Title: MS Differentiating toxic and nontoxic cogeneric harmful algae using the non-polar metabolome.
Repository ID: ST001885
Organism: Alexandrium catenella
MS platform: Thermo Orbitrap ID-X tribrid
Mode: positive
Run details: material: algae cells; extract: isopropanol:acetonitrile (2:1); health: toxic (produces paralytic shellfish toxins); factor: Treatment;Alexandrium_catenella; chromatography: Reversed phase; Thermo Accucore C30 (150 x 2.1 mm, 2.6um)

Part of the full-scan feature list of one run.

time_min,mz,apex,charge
2.74,708.416,3.1e6,1
2.74,792.518,3.1e6,1
2.74,643.293,3.0e6,1
2.74,769.574,2.9e6,-
2.74,621.311,2.6e6,1
2.74,722.431,2.6e6,1
2.74,666.369,2.5e6,1
2.74,746.596,2.2e6,-
2.74,739.606,1.5e6,1
2.74,741.640,1.2e6,-
2.74,402.339,1.1e6,1
2.74,359.316,7.8e5,1
2.74,714.552,6.2e5,1
2.74,376.342,5.7e5,-
2.74,615.444,4.6e5,-
2.74,341.305,4.4e5,-
2.74,427.195,4.3e5,-
2.75,396.347,1.7e6,1
2.75,578.445,1.5e6,1
2.76,732.541,1.6e6,1
2.76,1150.794,1.5e6,1
2.76,772.500,1.1e6,1
2.76,904.524,9.1e5,1
2.76,1149.797,4.5e5,-
2.77,850.560,1.7e6,1
2.77,850.604,5.7e5,1
2.78,331.227,3.7e6,1
2.78,767.473,2.1e6,1
2.78,868.594,1.5e6,1
2.78,749.463,7.5e5,1
2.78,805.429,7.4e5,1
2.78,810.515,4.0e5,-
2.78,1746.005,3.7e5,-
2.79,1741.050,3.5e6,1
2.79,854.578,2.3e6,1
2.79,1520.943,1.6e6,1
2.79,878.635,9.9e5,1
2.79,173.449,7.8e5,-
2.79,680.531,5.6e5,1
2.79,830.542,5.5e5,-
2.79,587.410,4.9e5,-
2.79,798.515,4.6e5,-
2.79,778.290,4.5e5,-
2.79,566.463,4.4e5,-
2.79,790.784,4.3e5,-
2.79,825.526,3.8e5,-
2.80,811.511,2.2e6,1
2.80,794.556,2.2e6,1
2.80,810.496,1.3e6,1
2.80,804.562,1.1e6,1
2.80,173.448,1.0e6,-
2.80,880.687,5.6e5,1
2.80,809.500,5.0e5,-
2.80,622.447,4.5e5,-
2.80,522.436,3.9e5,-
2.80,1580.001,3.8e5,-
2.80,936.654,3.5e5,-
2.81,956.682,3.8e6,1
2.81,728.567,2.6e6,1
2.81,756.541,1.5e6,1
2.81,979.539,1.3e6,1
2.81,954.667,9.2e5,1
2.81,842.599,7.5e5,1
2.81,854.509,7.1e5,1
2.81,886.583,4.7e5,1
2.81,807.561,4.6e5,-
2.81,1747.008,3.8e5,-
2.81,642.494,3.5e5,-
2.82,834.588,2.7e6,1
2.82,598.468,1.8e6,1
2.82,786.551,1.2e6,-
2.82,800.567,9.4e5,1
2.82,417.377,6.6e5,-
2.82,847.555,5.7e5,-
2.82,636.505,5.5e5,-
2.83,436.342,2.0e6,-
2.83,934.640,1.3e6,1
2.83,478.389,9.7e5,-
2.83,950.584,7.9e5,1
2.83,962.672,7.4e5,1
2.83,492.405,5.7e5,-
2.84,360.326,9.3e5,-
2.84,894.666,5.3e5,-
2.84,864.575,4.9e5,1
2.84,840.539,3.9e5,-
2.84,850.583,1.1e6,1
2.84,1744.063,6.6e5,-
2.84,550.468,5.5e5,-
2.84,734.557,3.5e5,-
2.85,868.651,1.1e6,1
2.85,762.552,7.7e5,-
2.85,774.516,6.8e5,1
2.86,750.552,2.3e6,1
2.86,784.573,1.9e6,1
2.86,988.664,1.5e6,1
2.86,574.468,8.7e5,1
2.86,1761.126,8.1e5,-
2.86,1760.623,8.0e5,1
2.86,940.651,6.9e5,1
2.86,1060.693,5.4e5,-
2.86,463.378,4.1e5,-
2.86,706.525,3.5e5,-
2.87,1745.080,3.6e6,1
2.87,1004.630,2.9e6,1
2.87,1554.997,2.2e6,1
2.87,333.242,1.5e6,1
2.87,635.467,1.0e6,1
2.87,1046.678,7.0e5,1
2.87,769.489,6.9e5,1
2.87,938.672,6.5e5,1
2.87,609.487,5.3e5,-
2.87,1377.969,4.6e5,1
2.87,822.528,4.1e5,-
2.87,736.515,3.9e5,-
2.87,1551.026,3.5e5,-
2.88,340.357,2.5e6,1
2.88,607.436,2.4e6,1
2.88,1568.053,2.1e6,1
2.88,1002.596,7.6e5,1
2.88,856.594,7.3e5,1
2.88,824.625,5.9e5,-
2.88,732.562,5.7e5,-
2.88,600.483,4.7e5,-
2.88,835.603,4.1e5,-
2.88,910.662,4.0e5,-
2.88,574.450,3.9e5,-
2.89,744.541,2.5e6,1
2.89,1559.952,1.9e6,1
2.89,800.604,1.1e6,1
2.89,676.492,7.8e5,1
2.89,888.599,7.8e5,-
2.89,438.486,7.5e5,-
2.89,1585.079,6.6e5,1
2.89,777.234,4.9e5,-
2.89,840.641,4.5e5,1
2.89,974.649,4.5e5,1
2.89,763.555,4.0e5,-
2.89,712.515,3.8e5,1
2.89,1061.696,3.8e5,-
2.90,1750.035,7.0e5,1
2.90,173.449,6.2e5,-
2.90,989.602,6.1e5,-
2.90,988.599,5.6e5,-
2.90,754.604,5.0e5,1
2.90,898.662,4.3e5,1
2.91,824.523,2.0e6,1
2.91,975.667,1.6e6,1
2.91,1940.119,4.9e5,1
2.91,612.484,3.6e5,-
2.92,880.651,3.7e6,1
2.92,437.483,2.2e6,-
2.92,776.568,2.1e6,1
2.92,1000.599,1.5e6,1
2.92,788.567,1.4e6,-
2.92,776.233,5.6e5,-
2.92,908.625,5.6e5,1
2.92,936.656,5.1e5,1
2.92,791.529,4.5e5,1
2.92,830.578,4.3e5,1
2.92,614.443,4.3e5,-
2.93,436.342,1.5e6,1
2.93,952.599,9.9e5,1
2.93,772.573,8.5e5,1
2.93,826.583,5.2e5,1
2.94,416.373,9.8e5,-
2.94,952.687,8.8e5,1
2.94,492.405,3.5e5,-
2.95,875.636,3.0e6,1
2.95,478.389,6.7e5,1
2.95,785.448,4.3e5,1
2.96,759.661,1.1e6,1
2.96,506.442,7.8e5,1
2.96,932.602,7.0e5,1
2.96,937.557,6.6e5,1
2.96,960.633,5.6e5,1
2.96,871.620,1.9e6,1
2.96,391.366,1.7e6,1
2.96,414.442,1.1e6,1
2.96,796.615,1.1e6,1
2.96,710.578,1.1e6,1
2.96,413.421,9.0e5,1
2.96,759.743,6.3e5,1
2.96,442.473,5.7e5,-
2.96,413.266,5.5e5,1
2.97,846.609,8.7e5,1
2.97,896.682,3.8e5,1
2.98,836.604,2.5e6,1
2.98,793.487,4.2e5,1
2.98,696.578,3.5e5,-
2.99,720.541,1.7e6,1
2.99,788.531,1.3e6,1
2.99,726.552,5.5e5,-
2.99,1228.705,5.0e5,-
2.99,885.474,4.0e5,-
3.00,852.599,8.2e5,1
3.00,833.460,4.9e5,1
3.01,1002.615,2.8e6,1
3.01,752.568,2.6e6,1
3.01,633.452,2.1e6,1
3.01,839.542,1.6e6,-
3.01,600.484,1.5e6,1
3.01,838.527,1.4e6,1
3.01,882.609,1.3e6,1
3.01,706.719,1.1e6,1
3.01,762.531,1.0e6,1
3.01,896.625,9.4e5,1
3.01,1163.881,8.9e5,1
3.01,732.541,7.2e5,1
3.01,359.258,6.2e5,-
3.01,795.504,4.7e5,1
3.01,668.546,4.3e5,1
3.01,837.531,3.9e5,-
3.01,762.552,3.7e5,-
3.02,801.553,3.3e6,1
3.02,1751.052,9.5e5,1
3.02,331.227,6.8e5,-
3.02,961.511,5.9e5,-
3.02,419.316,5.2e5,1
3.02,746.536,5.0e5,1
3.02,826.545,3.7e5,-
3.03,752.589,1.6e6,1
3.03,736.573,1.2e6,1
3.03,670.525,1.0e6,1
3.03,829.584,7.3e5,1
3.03,878.636,3.7e5,1
3.03,984.587,3.7e5,1
3.04,856.524,2.5e6,1
3.04,666.552,2.1e6,1
3.04,1550.990,7.9e5,1
3.04,662.499,7.2e5,1
3.04,746.578,6.7e5,1
3.04,790.562,5.7e5,-
3.04,864.656,4.9e5,1
3.04,508.556,4.5e5,1
3.04,959.554,4.0e5,1
3.05,656.510,2.2e6,1
3.05,978.615,8.9e5,1
3.05,776.567,5.3e5,1
3.05,324.326,3.8e5,-
3.06,606.476,3.9e6,1
3.06,684.541,2.2e6,1
3.06,830.509,1.7e6,1
3.06,882.667,1.6e6,1
3.06,740.604,1.2e6,1
3.06,784.524,6.3e5,1
3.06,690.531,4.9e5,1
3.06,683.522,3.6e5,-
3.07,726.588,1.6e6,1
3.07,761.448,8.8e5,1
3.07,464.373,3.7e5,1
3.07,758.557,2.8e6,1
3.07,614.499,8.7e5,1
3.07,661.465,6.7e5,1
3.07,880.651,5.6e5,1
3.07,710.557,4.5e5,1
3.07,783.430,3.8e5,-
3.08,1066.652,2.6e6,1
3.08,338.342,1.1e6,-
3.08,788.531,9.9e5,-
3.08,868.570,9.3e5,1
3.08,312.326,8.0e5,-
3.08,824.565,6.4e5,-
3.08,413.266,6.1e5,-
3.08,675.676,5.8e5,1
3.08,793.486,5.3e5,-
3.08,742.583,4.6e5,-
3.08,660.505,4.1e5,-
3.08,462.415,4.0e5,-
3.09,796.572,5.0e5,-
3.10,708.562,1.7e6,1
3.10,938.672,1.3e6,1
3.11,768.539,7.6e5,-
3.11,884.625,5.1e5,1
3.11,784.572,3.9e5,-
3.12,1611.059,2.7e6,1
3.12,1616.014,2.6e6,1
3.12,840.543,1.0e6,1
3.12,635.467,9.0e5,1
3.12,797.520,5.9e5,-
3.12,742.562,4.9e5,-
3.12,333.242,4.9e5,-
3.13,1439.022,1.7e6,1
3.13,670.468,1.5e6,1
3.13,600.484,1.4e6,1
3.13,887.489,7.8e5,-
3.13,173.448,7.7e5,-
3.13,774.610,4.9e5,-
3.13,699.503,4.9e5,-
3.13,835.476,4.1e5,-
3.14,622.525,3.1e6,1
3.14,760.573,1.2e6,1
3.14,698.499,6.5e5,-
3.14,627.480,4.4e5,-
3.15,837.479,4.8e5,-
3.15,741.550,4.6e5,-
3.15,860.625,3.6e5,1
3.17,686.557,3.9e6,1
3.17,838.546,3.5e6,1
3.17,605.420,2.1e6,1
3.17,587.410,1.2e6,1
3.17,643.376,9.4e5,1
3.17,843.502,8.3e5,1
3.17,1028.630,8.3e5,1
3.17,383.400,5.5e5,1
3.17,898.544,4.1e5,-
3.17,695.389,3.9e5,1
3.17,844.630,3.7e5,-
3.18,1231.815,1.5e6,1
3.18,331.227,8.3e5,1
3.18,810.540,4.1e5,1
3.18,888.635,1.8e6,-
3.18,889.638,1.7e6,-
3.18,812.604,1.5e6,1
3.18,649.458,1.0e6,1
3.18,436.342,9.5e5,-
3.18,478.389,9.0e5,1
3.18,787.464,6.9e5,-
3.18,870.588,6.7e5,-
3.19,795.502,2.8e6,1
3.19,664.536,1.9e6,1
3.19,818.578,8.2e5,-
3.19,814.583,7.8e5,1
3.19,743.471,5.5e5,-
3.20,670.504,1.0e6,1
3.20,642.473,7.6e5,-
3.20,1228.866,7.4e5,1
3.20,800.604,3.9e5,1
3.20,647.428,3.8e5,-
3.20,880.650,3.7e5,-
3.21,738.515,2.0e6,1
3.21,565.404,4.9e5,-
3.21,976.664,4.1e5,-
3.22,1116.668,8.2e5,1
3.22,962.573,5.0e5,-
3.23,1016.637,1.7e6,1
3.24,1766.182,1.3e6,1
3.24,865.322,7.9e5,-
3.24,879.978,7.7e5,-
3.24,895.087,6.2e5,-
3.24,842.615,5.5e5,1
3.24,866.311,5.1e5,-
3.24,880.993,5.1e5,-
3.25,788.604,2.3e6,1
3.25,728.567,1.6e6,-
3.25,762.588,7.9e5,-
3.25,910.559,5.9e5,-
3.27,1666.151,7.2e5,-
3.28,674.520,2.1e6,1
3.28,936.693,9.3e5,1
3.28,835.568,6.0e5,-
3.29,1425.006,2.3e6,1
3.29,840.562,1.9e6,-
3.29,841.565,1.6e6,-
3.29,778.714,1.6e6,-
3.29,1981.943,6.5e5,-
3.30,173.448,2.0e6,-
3.30,716.567,1.3e6,-
3.30,1930.421,1.2e6,2
3.30,779.729,8.4e5,-
3.30,767.493,6.2e5,-
3.30,1850.943,5.3e5,-
3.30,1555.630,9.1e5,-
3.30,193.268,6.1e5,-
3.30,193.269,3.8e5,-
3.31,1566.119,2.4e6,1
3.31,844.630,1.9e6,1
3.31,766.504,1.5e6,-
3.31,616.515,1.4e6,1
3.31,859.543,1.1e6,-
3.31,740.546,1.1e6,-
3.31,1180.838,6.0e5,-
3.31,760.910,5.1e5,-
3.32,808.524,3.2e6,1
3.33,858.540,1.1e6,-
3.33,637.523,4.6e5,-
3.34,800.603,2.7e6,1
3.34,1400.982,7.8e5,-
3.34,698.499,7.7e5,-
3.34,740.531,6.4e5,-
3.34,465.514,4.3e5,-
3.35,602.499,3.7e6,1
3.35,816.598,7.7e5,-
3.35,862.541,7.2e5,-
3.35,629.418,5.7e5,-
3.36,928.599,1.3e6,1
3.36,405.213,7.7e5,-
3.36,638.463,6.8e5,2
3.36,640.515,5.3e5,-
3.36,834.540,4.9e5,-
3.37,824.646,4.4e5,1
3.37,933.555,3.6e5,1
3.37,536.588,3.6e5,1
3.38,798.588,3.1e6,1
3.38,954.615,1.4e6,1
3.38,865.578,1.2e6,-
3.39,874.619,3.4e6,1
3.39,811.497,9.6e5,1
3.39,539.428,7.3e5,-
3.39,778.538,3.9e5,1
3.39,959.570,3.9e5,1
